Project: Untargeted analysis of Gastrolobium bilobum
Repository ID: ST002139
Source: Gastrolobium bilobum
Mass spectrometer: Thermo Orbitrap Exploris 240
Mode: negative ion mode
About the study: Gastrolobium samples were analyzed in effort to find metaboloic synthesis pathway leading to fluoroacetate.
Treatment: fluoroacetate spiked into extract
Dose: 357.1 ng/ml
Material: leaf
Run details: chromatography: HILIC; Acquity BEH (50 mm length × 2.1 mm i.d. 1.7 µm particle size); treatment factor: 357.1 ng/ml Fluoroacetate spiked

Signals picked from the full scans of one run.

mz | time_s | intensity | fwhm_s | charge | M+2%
131.0350 | 116 | 8.7e4 | 2 | - | -
241.0330 | 116 | 5.6e4 | 2 | - | -
275.0384 | 116 | 4.8e4 | 1 | - | -
436.9493 | 116 | 4.8e4 | 2 | - | -
305.0182 | 116 | 4.6e4 | 2 | - | -
119.0349 | 117 | 3.1e5 | 2 | - | -
163.0612 | 117 | 2.6e5 | 2 | - | -
207.0510 | 117 | 2.4e5 | 1 | - | -
173.0455 | 117 | 1.6e5 | 1 | - | -
293.0490 | 117 | 1.5e5 | 2 | - | -
173.0094 | 117 | 1.3e5 | 2 | - | -
343.0459 | 117 | 6.3e4 | 1 | - | -
323.1349 | 117 | 4.5e4 | 2 | - | -
371.1197 | 117 | 4.5e4 | 2 | - | -
343.1247 | 117 | 3.2e5 | 1 | - | -
161.0456 | 117 | 2.4e5 | 2 | - | -
227.0774 | 117 | 1.7e5 | 2 | - | -
97.0119 | 117 | 8.8e4 | 2 | - | -
318.1195 | 117 | 4.9e4 | 1 | - | -
193.0717 | 117 | 3.2e5 | 2 | 1 | -
299.0985 | 117 | 9.6e4 | 2 | - | -
368.9616 | 117 | 7.7e4 | 2 | - | -
297.1191 | 117 | 7.0e4 | 2 | - | -
129.9364 | 117 | 1.7e5 | 2 | - | -
323.0596 | 117 | 1.2e5 | 2 | - | -
307.0649 | 117 | 5.3e4 | 1 | - | -
504.9364 | 117 | 4.9e4 | 1 | - | -
100.9335 | 117 | 3.2e5 | 1 | - | -
182.9986 | 118 | 7.0e4 | 4 | - | -
229.0484 | 118 | 4.5e4 | 1 | - | -
75.0087 | 118 | 2.3e5 | 16 | - | -
142.8967 | 118 | 6.3e4 | 6 | - | -
173.9262 | 118 | 3.4e5 | 2 | - | -
144.9234 | 118 | 5.6e5 | 1 | - | -
101.9338 | 118 | 5.8e4 | 1 | - | -
308.9817 | 118 | 5.5e4 | 2 | - | -
374.9067 | 118 | 5.3e4 | 5 | - | -
145.9236 | 118 | 4.8e4 | 2 | - | -
328.9038 | 118 | 4.8e4 | 1 | - | -
171.9470 | 118 | 4.6e4 | 1 | - | -
329.1091 | 118 | 5.5e5 | 1 | 1 | -
397.0965 | 118 | 1.4e5 | 1 | - | -
116.9285 | 118 | 1.3e5 | 2 | - | -
182.9987 | 118 | 8.4e4 | 2 | - | -
283.1036 | 118 | 6.9e4 | 1 | - | -
598.8531 | 118 | 4.6e4 | 3 | - | -
240.9943 | 118 | 7.8e4 | 3 | - | -
411.1119 | 118 | 7.3e4 | 1 | - | -
319.0801 | 118 | 6.7e4 | 1 | - | -
308.0988 | 118 | 5.0e4 | 1 | - | -
396.8920 | 118 | 4.7e4 | 4 | - | -
226.8012 | 118 | 7.7e4 | 6 | - | -
360.1148 | 118 | 5.3e4 | 1 | - | -
346.0990 | 118 | 5.2e4 | 1 | - | -
503.8817 | 118 | 5.1e4 | 6 | - | -
68.9959 | 119 | 1.3e5 | 4 | - | -
462.8784 | 119 | 1.3e5 | 5 | - | -
394.8907 | 119 | 3.6e5 | 6 | 1 | -
68.0016 | 119 | 1.1e5 | 3 | - | -
138.8601 | 119 | 9.8e4 | 2 | - | -
57.9757 | 119 | 6.9e4 | 5 | - | -
238.9317 | 119 | 5.6e4 | 4 | - | -
337.0778 | 119 | 5.4e4 | 1 | - | -
105.0193 | 119 | 5.7e5 | 3 | - | -
91.0002 | 119 | 3.7e5 | 3 | - | -
189.9969 | 119 | 1.9e5 | 5 | - | -
189.0405 | 119 | 9.0e4 | 5 | - | -
182.9981 | 119 | 7.8e4 | 5 | - | -
306.9191 | 119 | 6.4e4 | 3 | - | -
289.0154 | 119 | 6.2e4 | 3 | - | -
262.9768 | 119 | 5.1e4 | 3 | - | -
190.8884 | 119 | 4.6e4 | 2 | - | -
173.0064 | 119 | 1.9e5 | 4 | - | -
217.0329 | 119 | 6.6e4 | 3 | - | -
368.9079 | 119 | 5.1e4 | 6 | - | -
287.0523 | 120 | 6.3e4 | 1 | - | -
172.9579 | 120 | 5.8e4 | 2 | - | -
157.0118 | 120 | 4.6e4 | 3 | - | -
91.0073 | 120 | 3.8e5 | 4 | - | -
182.9801 | 120 | 6.7e4 | 8 | - | -
234.0232 | 120 | 4.5e4 | 2 | - | -
435.8941 | 120 | 1.1e5 | 5 | - | -
218.9641 | 120 | 6.6e4 | 3 | - | -
91.0241 | 120 | 5.1e4 | 2 | - | -
333.9382 | 120 | 4.6e4 | 5 | - | -
157.8720 | 120 | 9.4e4 | 6 | - | -
102.9568 | 120 | 6.1e4 | 4 | - | -
144.8944 | 120 | 4.6e4 | 5 | - | -
100.9048 | 120 | 4.4e4 | 1 | - | -
129.9758 | 120 | 2.9e5 | 5 | - | -
326.9034 | 120 | 2.8e5 | 6 | - | -
232.7638 | 120 | 5.4e4 | 2 | - | -
384.8620 | 120 | 4.9e4 | 4 | - | -
224.8035 | 121 | 1.0e5 | 6 | - | -
311.0985 | 121 | 5.9e4 | 2 | - | -
136.8630 | 121 | 5.0e5 | 6 | - | -
258.9158 | 121 | 1.9e5 | 6 | - | -
119.0350 | 121 | 4.4e4 | 1 | - | -
397.0964 | 121 | 4.5e5 | 1 | 1 | -
346.0991 | 121 | 3.3e5 | 1 | 1 | -
283.1034 | 121 | 3.1e5 | 1 | 1 | -
302.0729 | 121 | 2.7e5 | 1 | - | -
353.0702 | 121 | 2.7e5 | 1 | - | -
319.0803 | 121 | 2.1e5 | 1 | - | -
155.8742 | 121 | 1.6e5 | 6 | - | -
68.9958 | 121 | 1.1e5 | 2 | - | -
389.1302 | 121 | 1.0e5 | 1 | - | -
277.0520 | 121 | 9.5e4 | 1 | - | -
465.0835 | 121 | 6.5e4 | 1 | - | -
149.0455 | 121 | 3.6e5 | 2 | - | -
275.0539 | 121 | 2.4e5 | 1 | - | -
285.0826 | 121 | 1.4e5 | 1 | - | -
345.1037 | 121 | 8.2e4 | 1 | - | -
180.8997 | 121 | 7.3e4 | 5 | - | -
403.0665 | 121 | 6.7e4 | 1 | - | -
101.0244 | 121 | 5.5e4 | 2 | - | -
321.0774 | 121 | 5.1e4 | 1 | - | -
447.0929 | 121 | 4.6e4 | 1 | - | -
441.1226 | 122 | 7.7e4 | 1 | - | -
212.8817 | 122 | 4.4e4 | 3 | - | -
254.0258 | 122 | 7.4e4 | 1 | - | -
100.9050 | 122 | 5.4e4 | 2 | - | -
201.0016 | 122 | 4.9e4 | 5 | - | -
390.1254 | 122 | 4.8e4 | 2 | - | -
203.0174 | 122 | 4.4e4 | 4 | - | -
133.0142 | 122 | 2.7e5 | 2 | - | -
373.1353 | 122 | 2.2e5 | 1 | 1 | -
186.0383 | 122 | 1.2e5 | 1 | - | -
118.0510 | 122 | 1.1e5 | 1 | - | -
203.0286 | 122 | 1.0e5 | 1 | - | -
327.1298 | 122 | 9.2e4 | 1 | - | -
138.8601 | 122 | 8.4e4 | 4 | - | -
363.1062 | 122 | 4.9e4 | 1 | - | -
304.0342 | 122 | 1.3e5 | 1 | - | -
182.9779 | 122 | 9.8e4 | 12 | - | -
210.8841 | 122 | 5.9e4 | 4 | - | -
475.1669 | 122 | 4.4e4 | 1 | - | -
146.9660 | 122 | 3.4e5 | 5 | - | -
80.0016 | 122 | 5.3e4 | 5 | - | -
96.0203 | 122 | 4.8e4 | 2 | - | -
371.1195 | 122 | 8.2e4 | 1 | - | -
100.9051 | 122 | 4.6e4 | 2 | - | -
222.9837 | 123 | 7.4e4 | 5 | - | -
271.0683 | 123 | 7.2e4 | 1 | - | -
357.1039 | 123 | 7.1e4 | 1 | - | -
290.9711 | 123 | 6.9e4 | 4 | - | -
367.9065 | 123 | 2.6e5 | 6 | - | -
68.9958 | 123 | 1.0e5 | 2 | - | -
217.0830 | 123 | 7.6e4 | 1 | - | -
79.0176 | 123 | 5.2e4 | 2 | - | -
344.0402 | 123 | 3.0e5 | 1 | 1 | -
197.9631 | 123 | 2.1e5 | 6 | - | -
193.0603 | 123 | 9.4e4 | 2 | - | -
273.9787 | 123 | 7.2e4 | 2 | - | -
366.0222 | 123 | 6.7e4 | 1 | - | -
319.0647 | 123 | 7.1e4 | 1 | - | -
395.0185 | 123 | 6.0e4 | 2 | - | -
327.0309 | 123 | 1.6e5 | 2 | - | -
247.9600 | 123 | 7.1e4 | 2 | - | -
142.9818 | 123 | 5.5e4 | 4 | - | -
220.0075 | 123 | 5.0e4 | 1 | - | -
288.9548 | 124 | 6.9e4 | 1 | - | -
225.0616 | 124 | 5.4e4 | 1 | - | -
254.0152 | 124 | 6.1e4 | 2 | - | -
99.0088 | 124 | 5.9e4 | 6 | - | -
146.0347 | 124 | 5.5e4 | 1 | - | -
359.1198 | 124 | 5.1e4 | 1 | - | -
472.0921 | 124 | 5.1e4 | 1 | - | -
226.9964 | 124 | 5.1e4 | 3 | - | -
331.9840 | 124 | 5.6e4 | 1 | - | -
188.9331 | 124 | 4.9e4 | 6 | - | -
445.0730 | 124 | 4.7e4 | 1 | - | -
209.0667 | 124 | 3.9e5 | 10 | - | -
421.1288 | 124 | 9.8e4 | 1 | - | -
601.1597 | 124 | 6.6e4 | 1 | - | -
383.0830 | 124 | 6.1e4 | 1 | - | -
91.0005 | 124 | 4.1e5 | 5 | - | -
320.0923 | 124 | 3.2e5 | 1 | - | -
471.0758 | 124 | 6.5e4 | 1 | - | -
400.0919 | 124 | 2.0e5 | 2 | - | -
459.0448 | 124 | 7.2e4 | 2 | - | -
409.0963 | 124 | 6.1e4 | 2 | - | -
77.0044 | 124 | 5.3e4 | 6 | - | -
237.0253 | 124 | 5.0e4 | 2 | - | -
173.9261 | 125 | 1.8e5 | 2 | - | -
550.0243 | 125 | 1.5e5 | 2 | - | -
436.0315 | 125 | 9.9e4 | 1 | - | -
417.1251 | 125 | 8.0e4 | 1 | - | -
96.7791 | 125 | 6.5e4 | 1 | - | -
143.9520 | 125 | 6.1e4 | 1 | - | -
507.1567 | 125 | 4.9e5 | 1 | - | -
431.1405 | 125 | 2.5e5 | 2 | - | -
521.1723 | 125 | 2.3e5 | 1 | - | -
482.0369 | 125 | 1.9e5 | 1 | - | -
227.0544 | 125 | 9.7e4 | 3 | - | -
429.1247 | 125 | 9.6e4 | 1 | - | -
129.9364 | 125 | 8.8e4 | 2 | - | -
186.9341 | 125 | 6.9e4 | 1 | - | -
157.9313 | 125 | 6.8e4 | 1 | - | -
267.9529 | 125 | 6.6e4 | 1 | - | -
